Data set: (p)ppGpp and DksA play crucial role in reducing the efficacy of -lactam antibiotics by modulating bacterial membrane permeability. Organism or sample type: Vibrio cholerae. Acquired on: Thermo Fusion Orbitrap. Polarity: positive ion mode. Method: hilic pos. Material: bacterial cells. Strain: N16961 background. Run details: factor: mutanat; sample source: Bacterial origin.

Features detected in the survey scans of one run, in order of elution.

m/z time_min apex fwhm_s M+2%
200.894 13.31 4.7e3 45 -
306.272 13.37 5.1e3 59 -
195.123 13.43 8.1e3 7 -
263.249 13.43 6.9e3 12 -
284.779 13.43 4.8e3 43 -
183.061 13.46 9.6e3 448 -
262.978 13.46 5.3e3 130 -
588.651 13.46 5.1e3 43 -
394.347 13.49 6.0e3 343 -
212.842 13.49 4.9e3 27 -
200.184 13.52 6.0e3 57 -
248.781 13.54 4.7e3 76 -
195.123 13.57 8.9e3 14 -
289.141 13.57 5.0e3 34 -
510.677 13.60 4.9e3 128 -
544.656 13.63 5.3e3 128 -
196.952 13.66 1.4e4 266 -
199.039 13.69 1.2e4 128 -
104.079 13.69 5.0e3 254 -
199.192 13.72 5.4e3 178 -
378.681 13.72 5.2e3 204 -
270.885 13.78 7.9e3 203 -
136.105 13.81 1.2e4 298 -
269.248 13.81 5.3e3 149 -
227.175 13.84 7.3e3 25 -
328.736 13.84 5.6e3 108 -
213.847 13.84 5.1e3 96 -
558.585 13.87 5.1e3 85 -
129.102 13.87 4.9e3 50 -
151.112 13.87 4.7e3 35 -
195.123 13.90 8.7e3 12 -
191.128 13.90 5.3e3 46 -
294.291 13.90 5.2e3 21 -
173.117 13.90 4.8e3 23 -
138.920 13.90 4.8e3 27 -
111.092 13.96 5.3e3 16 -
390.718 13.96 5.2e3 60 -
172.153 13.99 6.8e3 224 -
158.922 13.99 4.6e3 30 -
276.253 14.02 9.0e3 71 -
